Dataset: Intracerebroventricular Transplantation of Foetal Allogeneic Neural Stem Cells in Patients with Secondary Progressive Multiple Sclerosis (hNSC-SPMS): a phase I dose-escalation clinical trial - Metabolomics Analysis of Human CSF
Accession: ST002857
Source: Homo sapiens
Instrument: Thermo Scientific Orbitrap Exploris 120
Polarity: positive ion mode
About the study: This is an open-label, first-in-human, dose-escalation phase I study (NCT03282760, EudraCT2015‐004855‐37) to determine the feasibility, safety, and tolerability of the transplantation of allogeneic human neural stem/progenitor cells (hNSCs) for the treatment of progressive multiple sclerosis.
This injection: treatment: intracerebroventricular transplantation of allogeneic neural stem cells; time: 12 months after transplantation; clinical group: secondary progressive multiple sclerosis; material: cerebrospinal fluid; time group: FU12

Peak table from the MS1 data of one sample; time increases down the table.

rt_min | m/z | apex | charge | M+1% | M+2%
2.20 | 478.2197 | 6.1e4 | - | - | -
2.20 | 554.2730 | 5.7e4 | - | - | -
2.20 | 79.0291 | 5.5e4 | - | - | -
2.20 | 527.2755 | 5.5e4 | - | - | -
2.20 | 67.0416 | 5.4e4 | - | - | -
2.20 | 295.1905 | 7.1e5 | - | - | -
2.20 | 689.1624 | 1.8e5 | - | - | -
2.20 | 435.0555 | 1.6e5 | - | - | -
2.20 | 121.9663 | 1.5e5 | - | - | -
2.20 | 339.1542 | 1.2e5 | - | - | -
2.20 | 103.9556 | 9.3e4 | - | - | -
2.20 | 82.0482 | 6.7e4 | - | - | -
2.20 | 69.0446 | 5.9e4 | - | - | -
2.20 | 89.0084 | 4.5e4 | - | - | -
2.20 | 926.2697 | 5.9e5 | - | - | -
2.20 | 80.0495 | 2.6e5 | - | - | -
2.20 | 928.2685 | 1.6e5 | 1 | 38 | -
2.20 | 889.2332 | 1.0e5 | 1 | 74 | 67
2.20 | 88.0758 | 7.7e4 | - | - | -
2.20 | 100.1123 | 6.8e4 | - | - | -
2.20 | 316.6597 | 4.6e4 | - | - | -
2.20 | 328.2179 | 4.1e4 | - | - | -
2.20 | 112.5278 | 3.9e4 | - | - | -
2.21 | 518.3220 | 7.4e5 | 1 | 29 | -
2.21 | 167.1250 | 6.0e5 | - | - | -
2.21 | 83.0605 | 3.4e5 | - | - | -
2.21 | 172.1696 | 2.4e5 | - | - | -
2.21 | 586.3095 | 1.4e5 | 1 | 31 | -
2.21 | 171.1380 | 1.3e5 | - | - | -
2.21 | 286.1438 | 8.5e4 | - | - | -
2.21 | 350.3418 | 6.7e4 | - | - | -
2.21 | 786.6009 | 4.3e4 | - | - | -
2.21 | 892.2315 | 4.2e4 | - | - | -
2.21 | 646.1879 | 4.0e4 | - | - | -
2.21 | 383.1676 | 3.9e4 | - | - | -
2.21 | 423.1991 | 4.0e5 | - | - | -
2.21 | 374.0796 | 2.0e5 | - | - | -
2.21 | 296.1464 | 1.4e5 | - | - | -
2.21 | 481.0609 | 1.0e5 | - | - | -
2.21 | 358.0661 | 9.2e4 | - | - | -
2.21 | 391.3056 | 5.6e4 | - | - | -
2.21 | 416.0700 | 4.9e4 | - | - | -
2.21 | 294.8655 | 4.1e4 | - | - | -
2.22 | 413.2875 | 3.9e5 | 1 | 21 | -
2.22 | 933.2241 | 1.8e5 | 1 | 36 | 18
2.22 | 90.0085 | 8.1e4 | - | - | -
2.22 | 104.1072 | 7.6e4 | - | - | -
2.22 | 373.2948 | 6.6e4 | - | - | -
2.22 | 298.3469 | 6.3e4 | - | - | -
2.22 | 68.9935 | 6.0e4 | - | - | -
2.22 | 188.0921 | 7.4e5 | 1 | 6 | -
2.22 | 925.2712 | 6.2e5 | - | - | -
2.22 | 114.0735 | 5.3e5 | - | - | -
2.22 | 85.0761 | 3.6e5 | - | - | -
2.22 | 927.2697 | 2.8e5 | - | - | -
2.22 | 149.0449 | 1.7e5 | - | - | -
2.22 | 190.0713 | 1.2e5 | - | - | -
2.22 | 201.1849 | 9.7e4 | - | - | -
2.22 | 372.8818 | 7.9e4 | - | - | -
2.22 | 797.1621 | 7.5e4 | 1 | 69 | 67
2.22 | 189.0917 | 6.8e4 | - | - | -
2.22 | 786.1831 | 6.4e4 | - | - | -
2.22 | 179.0927 | 6.0e4 | - | - | -
2.22 | 153.1135 | 5.6e4 | - | - | -
2.23 | 179.1066 | 2.0e5 | - | - | -
2.23 | 167.0554 | 2.0e5 | - | - | -
2.23 | 137.1325 | 1.5e5 | - | - | -
2.23 | 305.1723 | 1.3e5 | - | - | -
2.23 | 946.2005 | 5.9e4 | 1 | 85 | 72
2.23 | 209.9460 | 5.7e4 | - | - | -
2.24 | 333.0650 | 6.1e4 | - | - | -
2.24 | 371.2771 | 4.6e4 | - | - | -
2.24 | 323.1466 | 4.6e4 | - | - | -
2.24 | 415.3031 | 4.1e4 | - | - | -
2.24 | 435.1778 | 1.5e5 | - | - | -
2.24 | 411.2718 | 6.3e4 | - | - | -
2.25 | 451.2092 | 3.4e5 | 1 | 26 | -
2.25 | 212.2009 | 3.2e5 | - | - | -
2.25 | 369.2612 | 2.3e5 | 1 | 20 | -
2.25 | 423.1992 | 1.7e5 | - | - | -
2.25 | 99.0555 | 1.6e5 | - | - | -
2.25 | 709.1487 | 1.2e5 | 1 | 67 | 54
2.25 | 704.1935 | 1.2e5 | 1 | 61 | 38
2.25 | 329.2687 | 1.1e5 | - | - | -
2.25 | 429.2273 | 7.0e4 | - | - | -
2.25 | 503.0870 | 4.9e4 | - | - | -
2.25 | 669.1563 | 4.9e4 | 1 | 58 | -
2.25 | 113.0711 | 3.6e5 | - | - | -
2.25 | 124.0870 | 2.9e5 | - | - | -
2.25 | 140.0819 | 1.4e5 | - | - | -
2.25 | 945.2000 | 7.0e4 | - | - | -
2.25 | 101.0712 | 6.8e4 | - | - | -
2.25 | 123.0792 | 4.7e4 | - | - | -
2.25 | 407.1830 | 6.2e5 | 1 | 26 | -
2.26 | 281.1384 | 3.0e5 | - | - | -
2.26 | 505.0870 | 1.5e5 | 1 | 37 | 24
2.26 | 780.1918 | 9.0e4 | - | - | -
2.26 | 243.0838 | 6.6e4 | - | - | -
2.26 | 257.1148 | 3.9e5 | - | - | -
2.26 | 785.1471 | 1.6e5 | 1 | 62 | 55
2.26 | 235.1329 | 1.4e5 | - | - | -
2.27 | 224.0633 | 7.0e5 | 1 | 6 | 7
2.27 | 299.0618 | 6.4e5 | - | - | -
2.27 | 135.0030 | 4.3e5 | - | - | -
2.27 | 338.0739 | 2.8e5 | - | - | -
2.27 | 281.0511 | 2.7e5 | - | - | -
2.27 | 159.9692 | 2.4e5 | - | - | -
2.27 | 339.0719 | 2.3e5 | - | - | -
2.27 | 304.8943 | 2.3e5 | - | - | -
2.27 | 322.0778 | 2.2e5 | - | - | -
2.27 | 315.0930 | 1.6e5 | - | - | -
2.27 | 180.9898 | 1.6e5 | - | - | -
2.27 | 390.9944 | 1.5e5 | - | - | -
2.27 | 369.0123 | 1.5e5 | - | - | -
2.27 | 329.2299 | 1.3e5 | - | - | -
2.27 | 264.0902 | 1.1e5 | - | - | -
2.27 | 301.0585 | 9.7e4 | - | - | -
2.27 | 186.9810 | 9.3e4 | - | - | -
2.27 | 80.9479 | 9.3e4 | - | - | -
2.27 | 300.0608 | 9.3e4 | - | - | -
2.27 | 810.5996 | 9.2e4 | 1 | 57 | -
2.27 | 248.0589 | 9.1e4 | - | - | -
2.27 | 410.0156 | 8.7e4 | - | - | -
2.27 | 338.1088 | 8.3e4 | - | - | -
2.27 | 300.0782 | 7.5e4 | - | - | -
2.27 | 410.0389 | 7.3e4 | - | - | -
2.27 | 288.2533 | 7.2e4 | - | - | -
2.27 | 782.5683 | 7.1e4 | 1 | 60 | -
2.27 | 181.9882 | 6.8e4 | - | - | -
2.27 | 835.6672 | 6.7e4 | 1 | 43 | -
2.27 | 138.9954 | 6.7e4 | - | - | -
2.27 | 172.9563 | 6.2e4 | - | - | -
2.27 | 458.9819 | 5.9e4 | - | - | -
2.27 | 132.9873 | 5.8e4 | - | - | -
2.27 | 183.9856 | 5.8e4 | - | - | -
2.27 | 207.0320 | 5.7e4 | - | - | -
2.27 | 493.0425 | 5.0e4 | - | - | -
2.27 | 436.9999 | 4.9e4 | - | - | -
2.27 | 139.9633 | 4.6e4 | - | - | -
2.27 | 301.0760 | 4.1e4 | - | - | -
2.27 | 834.6552 | 3.9e4 | - | - | -
2.27 | 367.2455 | 7.4e5 | 1 | 21 | -
2.27 | 236.1104 | 3.2e5 | - | - | -
2.27 | 170.0964 | 1.8e5 | 1 | 9 | -
2.27 | 332.1196 | 1.4e5 | - | - | -
2.27 | 373.2561 | 7.7e4 | - | - | -
2.27 | 440.8693 | 7.3e4 | - | - | -
2.28 | 179.1543 | 1.5e5 | - | - | -
2.28 | 327.2531 | 1.3e5 | 1 | 18 | -
2.28 | 433.0473 | 1.1e5 | 1 | 34 | -
2.28 | 307.1880 | 1.0e5 | - | - | -
2.28 | 252.1202 | 5.9e4 | - | - | -
2.28 | 207.0175 | 5.1e4 | - | - | -
2.28 | 99.0138 | 1.0e5 | - | - | -
2.28 | 130.5218 | 6.0e4 | - | - | -
2.28 | 415.0366 | 5.5e4 | - | - | -
2.28 | 68.9935 | 5.2e4 | - | - | -
2.28 | 237.1849 | 4.9e4 | - | - | -
2.28 | 402.3578 | 4.0e4 | - | - | -
2.29 | 361.2326 | 4.3e5 | - | - | -
2.29 | 299.2581 | 2.3e5 | - | - | -
2.29 | 277.1773 | 1.4e5 | - | - | -
2.29 | 281.2475 | 1.2e5 | - | - | -
2.29 | 264.0353 | 6.9e5 | 2 | 26 | -
2.29 | 391.0912 | 4.9e5 | 1 | 20 | -
2.29 | 284.5486 | 3.3e5 | 2 | 35 | -
2.29 | 435.0550 | 2.6e5 | - | - | -
2.29 | 567.0615 | 2.5e5 | - | - | -
2.29 | 481.0607 | 2.3e5 | - | - | -
2.29 | 265.0336 | 1.2e5 | - | - | -
2.29 | 512.9980 | 9.1e4 | - | - | -
2.29 | 641.0676 | 7.8e4 | - | - | -
2.29 | 495.0217 | 6.6e4 | - | - | -
2.29 | 554.0246 | 6.5e4 | - | - | -
2.29 | 845.1133 | 5.9e4 | 1 | 80 | 60
2.29 | 242.9255 | 5.3e4 | - | - | -
2.29 | 523.0977 | 3.2e5 | 1 | 40 | 25
2.29 | 323.1230 | 2.3e5 | - | - | -
2.29 | 195.1015 | 2.0e5 | - | - | -
2.29 | 199.1692 | 1.0e5 | - | - | -
2.29 | 505.1812 | 8.6e4 | - | - | -
2.29 | 111.5221 | 8.3e4 | - | - | -
2.29 | 90.0084 | 6.7e4 | - | - | -
2.29 | 562.1292 | 5.0e4 | - | - | -
2.29 | 840.1580 | 4.8e4 | - | - | -
2.29 | 534.9801 | 4.2e4 | - | - | -
2.30 | 209.1536 | 5.2e5 | - | - | -
2.30 | 182.0092 | 1.9e5 | - | - | -
2.30 | 842.1557 | 4.8e4 | - | - | -
2.30 | 83.0605 | 3.5e5 | - | - | -
2.30 | 299.0618 | 2.5e5 | - | - | -
2.30 | 128.1184 | 1.8e5 | - | - | -
2.30 | 126.1027 | 1.4e5 | - | - | -
2.30 | 111.0918 | 1.1e5 | - | - | -
2.30 | 205.0171 | 1.1e5 | - | - | -
2.30 | 479.2405 | 1.0e5 | - | - | -
2.30 | 97.0762 | 9.1e4 | - | - | -
2.30 | 110.0715 | 8.5e4 | - | - | -
2.30 | 112.0871 | 7.2e4 | - | - | -
2.30 | 122.0714 | 6.6e4 | - | - | -
